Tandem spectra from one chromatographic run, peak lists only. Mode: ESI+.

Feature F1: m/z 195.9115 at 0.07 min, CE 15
108.0630 73
120.9509 49
149.0790 35
193.1991 100

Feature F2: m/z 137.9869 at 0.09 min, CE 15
121.0258 100

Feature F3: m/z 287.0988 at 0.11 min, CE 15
128.1525 35
129.0305 35
140.0667 53
146.0517 100
152.0898 42
188.8893 60
197.1458 47
197.9788 56
200.0902 47
201.1448 51
201.8833 33
209.8731 47
218.8948 35
227.8799 51
237.7981 42

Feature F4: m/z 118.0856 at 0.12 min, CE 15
116.2446 100
118.0863 93

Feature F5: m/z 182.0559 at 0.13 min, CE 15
100.9306 44
125.0289 35
131.9066 48
137.0018 58
182.0557 100

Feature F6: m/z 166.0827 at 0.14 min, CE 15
130.3045 100

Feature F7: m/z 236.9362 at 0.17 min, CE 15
132.9055 35
132.9498 26
133.9086 26
149.9061 100
150.9128 58
151.9227 52
152.9035 24
155.9548 23
156.9737 76
161.8325 23
163.0725 26
167.9145 72
193.9648 37
194.0178 50
224.0969 81

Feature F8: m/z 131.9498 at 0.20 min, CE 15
105.2091 47
107.0706 100
127.8068 56

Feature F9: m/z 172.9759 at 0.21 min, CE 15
131.0861 83
132.0459 100
138.9340 83

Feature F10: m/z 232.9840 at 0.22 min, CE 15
100.0152 99
130.9094 76
130.9242 75
132.9002 90
133.9108 67
137.0614 89
149.9095 67
150.9148 100
156.9723 99
178.0755 95
193.9290 80
202.1242 71

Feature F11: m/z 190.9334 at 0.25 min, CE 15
101.9376 61
103.0060 43
105.9518 50
106.1071 59
141.9847 70
145.0642 43
146.8507 52
148.0503 47
167.8526 66
183.0827 100

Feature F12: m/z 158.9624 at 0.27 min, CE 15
130.1478 100
131.0868 35
147.0780 42
147.9532 40
150.0150 96

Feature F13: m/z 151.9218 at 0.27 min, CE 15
111.0571 84
113.5569 100
137.1713 63

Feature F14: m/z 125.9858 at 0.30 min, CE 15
110.0597 62
111.9600 100
113.9461 67

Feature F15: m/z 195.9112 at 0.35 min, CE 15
113.0367 76
135.9401 49
136.0425 39
136.0934 43
140.9791 45
143.0750 100
159.0354 35

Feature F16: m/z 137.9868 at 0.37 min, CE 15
123.0687 100

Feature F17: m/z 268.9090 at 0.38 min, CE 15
121.1031 59
149.9080 70
152.0713 80
157.8991 90
159.0029 100
168.9231 57
181.8962 50

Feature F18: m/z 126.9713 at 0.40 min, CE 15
113.8576 59
115.4182 100
116.8508 86
121.5822 83
122.1515 55

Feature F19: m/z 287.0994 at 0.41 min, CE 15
134.9005 27
135.0451 42
149.9034 45
154.0889 46
156.1073 27
158.0393 57
161.0603 100
166.0442 32
173.8481 54
192.0983 55
199.9094 30
212.8720 45
213.0740 27
227.8470 43
230.2036 71
245.0627 54

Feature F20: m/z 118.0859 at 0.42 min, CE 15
102.6750 100

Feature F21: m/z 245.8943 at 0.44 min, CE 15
132.9059 39
149.9097 36
173.8728 81
185.9245 100
185.9296 26
190.9307 55

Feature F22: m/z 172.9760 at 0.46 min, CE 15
102.0422 90
111.9395 76
117.9329 100
119.8456 80
121.1217 63
124.0210 55
158.0586 60
158.0953 50

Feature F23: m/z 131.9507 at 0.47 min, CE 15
111.0004 100
127.0721 93

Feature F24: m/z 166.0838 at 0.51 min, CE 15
104.0688 100

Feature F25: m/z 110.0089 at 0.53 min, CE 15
101.1222 49
103.6068 56
103.7048 33
104.6983 100
105.7451 67

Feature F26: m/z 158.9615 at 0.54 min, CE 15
114.7605 100
114.8745 47

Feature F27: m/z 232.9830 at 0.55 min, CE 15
102.9701 18
107.0515 19
108.9629 56
114.9576 50
125.9348 27
130.0883 24
131.0900 36
140.9185 24
142.9308 28
142.9498 23
146.0356 23
146.9599 31
152.9877 22
154.9686 33
157.0625 21
160.9626 18
164.9578 40
171.1396 25
172.1331 34
184.9628 25
186.9358 22
198.9398 100

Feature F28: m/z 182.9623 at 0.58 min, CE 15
110.0083 100
111.0950 59
143.9732 68
154.0669 44
160.0334 39
178.0336 35
178.0978 27

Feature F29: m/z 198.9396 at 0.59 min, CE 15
111.0112 100
120.0137 84
138.0890 88
140.9152 68

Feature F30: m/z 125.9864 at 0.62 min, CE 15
109.0742 100

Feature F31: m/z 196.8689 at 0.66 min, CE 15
101.0198 100
126.0118 63
138.0562 75
182.0791 57

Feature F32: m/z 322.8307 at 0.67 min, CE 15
101.0803 52
124.9379 51
140.0692 48
159.9936 38
164.9309 86
192.0152 41
205.0674 32
213.0474 64
250.9678 50
266.8805 43
317.8724 100

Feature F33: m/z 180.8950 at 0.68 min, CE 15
108.4296 48
177.9535 100

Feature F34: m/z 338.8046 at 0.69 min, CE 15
110.0676 31
114.0659 100
136.0492 45
138.9643 25
166.0844 71
167.0839 31
180.9132 45
196.8727 65
221.9691 29
226.1385 19

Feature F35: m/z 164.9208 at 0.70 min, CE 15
123.0980 100

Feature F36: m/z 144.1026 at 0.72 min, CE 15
102.0550 2
144.1022 100

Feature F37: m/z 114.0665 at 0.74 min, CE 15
114.0660 100

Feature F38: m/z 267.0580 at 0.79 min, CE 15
100.0733 12
101.9387 7
110.0711 100
114.9841 8
119.0350 21
121.0396 8
122.0241 41
122.1520 8
132.0633 12
133.0837 7
136.0616 68
137.0457 10
139.0515 22
148.0798 9
156.0792 32
156.1074 7
170.0596 8
172.0686 8
180.0116 13
188.0687 8
205.0577 7
252.1315 8

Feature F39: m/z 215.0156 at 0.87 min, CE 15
106.0646 79
107.0731 54
112.0201 50
122.8895 49
138.0562 47
146.8500 68
156.0829 45
158.0715 45
158.0952 58
170.0825 45
171.0550 42
174.1027 100
200.1104 58
203.0257 47

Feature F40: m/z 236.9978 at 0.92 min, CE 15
108.1341 48
110.0337 52
110.0371 59
114.0957 41
121.0503 50
123.0665 57
133.0084 91
133.0262 57
134.8523 41
137.0474 75
153.0652 50
159.0771 62
163.0719 52
166.0762 59
169.0371 84
201.8898 50
205.8380 75
211.8686 41
217.8054 45
220.1157 36
221.7573 46
225.8739 100

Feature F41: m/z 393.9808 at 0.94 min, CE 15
115.9662 53
116.9474 53
132.0902 33
136.0426 38
139.9552 30
144.0668 67
151.9808 40
166.0712 36
184.0959 50
202.1034 37
202.1099 29
202.2284 65
220.1137 29
233.9274 50
241.9525 27
249.1409 100
259.9143 28
281.0185 40
283.1777 33
299.0721 36
348.3953 32
375.9479 29

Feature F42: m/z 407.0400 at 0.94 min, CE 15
110.0331 8
113.0077 5
145.0075 9
153.0063 6
158.9017 8
174.9819 9
183.0479 7
198.9812 9
204.0289 8
215.0174 100
215.1958 10
216.0247 12
219.0386 10
231.0816 6
233.0646 6
235.1049 7
255.0087 5
265.9173 5
266.1205 5
317.1011 5
342.0726 5
390.0939 7

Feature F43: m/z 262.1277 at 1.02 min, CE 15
103.0410 89
114.0668 43
115.0079 60
117.0457 70
136.0785 32
138.0536 53
144.0965 66
146.1177 43
147.0470 45
149.0928 34
150.0543 47
153.9935 32
172.0078 32
190.9883 42
192.0446 68
203.9718 64
205.0345 74
220.0090 40
228.9666 100
245.2255 38
246.1807 62
254.1591 49

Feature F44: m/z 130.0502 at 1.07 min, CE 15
103.0522 100

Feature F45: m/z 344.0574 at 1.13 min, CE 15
100.0246 93
106.9784 52
116.9498 52
123.0486 50
140.9872 93
141.8878 52
150.0937 52
168.9473 45
171.0423 59
172.0951 43
200.0380 55
204.9658 59
215.0181 89
215.2706 45
222.0636 73
241.0636 84
266.1285 59
280.0788 68
288.1342 82
303.0169 57
308.1093 75
344.0595 100

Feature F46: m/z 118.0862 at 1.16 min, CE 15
113.4826 100

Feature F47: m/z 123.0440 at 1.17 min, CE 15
122.0622 100

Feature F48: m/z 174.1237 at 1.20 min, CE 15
102.9391 24
103.0537 23
108.0451 21
117.1295 37
130.0659 59
132.0462 14
139.0030 18
146.0577 15
174.1204 27
174.1252 100

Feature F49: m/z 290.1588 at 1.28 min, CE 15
101.0588 57
109.0675 41
111.0438 33
112.0478 100
118.9221 57
128.0003 31
134.8934 41
145.9668 54
148.1109 52
154.9811 28
159.0091 34
160.9903 30
162.0497 31
166.0475 66
184.9784 64
188.0921 28
189.0242 33
210.0513 71
227.1041 31
234.0628 46
237.0275 33
248.8926 44

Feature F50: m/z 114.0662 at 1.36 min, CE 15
114.0675 100

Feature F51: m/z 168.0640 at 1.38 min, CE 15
100.0775 58
105.0422 27
107.9160 19
110.0332 23
113.9639 18
122.0563 100
124.0442 35
124.0524 25
126.9236 22
145.8174 31
151.1434 26
153.9536 25
162.9903 26
168.0616 19

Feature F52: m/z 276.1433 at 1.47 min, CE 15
105.9725 23
109.9829 32
115.0386 18
132.9049 20
133.9150 22
144.1017 30
148.9074 17
150.9153 21
152.9653 24
162.1142 19
162.1704 26
167.9210 22
173.0699 16
181.0563 25
184.0723 26
189.0546 34
198.2057 19
223.0093 25
235.1682 26
246.1611 21
256.0778 18
276.1457 100

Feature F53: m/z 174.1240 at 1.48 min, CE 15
104.0731 58
110.9753 50
130.0639 64
131.0747 100
132.0451 80
133.0474 53
157.0752 83

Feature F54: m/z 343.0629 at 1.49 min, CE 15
115.0237 27
124.0385 26
125.0711 100
136.0403 33
144.9637 23
154.9966 31
156.9838 33
162.0495 21
163.0052 21
166.0853 79
168.0573 27
169.1328 27
174.0165 28
181.0133 23
185.0522 53
219.8580 27
233.1589 36
240.0432 29
266.0925 28
279.9613 47
282.7592 60
343.0578 23

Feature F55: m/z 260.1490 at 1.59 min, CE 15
104.9669 65
114.0654 92
115.9114 81
117.9880 57
118.0648 41
124.9453 71
132.0092 65
135.0147 49
135.0464 60
138.0537 100
141.9711 52
144.0441 53
150.0547 52
150.9135 92
177.0676 54
179.0671 73
180.9554 71
181.1310 52
199.0254 54
200.9184 54
201.0237 73
203.0379 46

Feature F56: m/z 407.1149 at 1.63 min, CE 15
104.0508 59
120.0827 37
152.9651 37
158.0880 37
158.1828 37
165.0360 44
168.9961 50
169.0855 42
179.0308 100
181.9023 79
193.0545 79
208.8671 40
246.8865 60
248.0960 37
253.1134 38
270.8655 44
273.0598 92
288.8031 58
289.9295 60
304.8007 40
346.0035 46
388.0760 44

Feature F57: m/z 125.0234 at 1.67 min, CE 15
125.0286 100

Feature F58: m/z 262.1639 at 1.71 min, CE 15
122.0871 26
125.0699 15
128.0475 15
130.0493 18
140.9993 15
142.0678 15
144.0993 34
144.1039 19
148.0204 17
151.9228 32
156.1910 17
158.0561 19
158.0803 20
164.1466 19
171.1029 17
190.0955 22
196.8637 25
212.2574 16
216.8593 16
223.1074 26
237.1699 22
262.1628 100

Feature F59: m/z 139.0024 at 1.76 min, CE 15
115.0561 100
123.0668 34

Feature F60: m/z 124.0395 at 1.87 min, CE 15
110.0217 100

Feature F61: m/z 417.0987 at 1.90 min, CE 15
119.0492 36
127.0382 56
132.0448 56
132.9756 42
134.0605 33
156.0771 43
158.9756 36
164.0773 40
197.0697 83
204.9854 34
207.1396 65
225.0669 78
225.0960 91
241.0633 44
241.1023 34
241.1200 34
244.0920 41
244.1009 47
257.9816 37
273.0216 35
278.3101 55
417.0961 100

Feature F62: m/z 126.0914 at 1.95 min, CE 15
109.8464 100

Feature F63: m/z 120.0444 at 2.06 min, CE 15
103.0566 100

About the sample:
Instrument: Waters SYNAPT G2-S
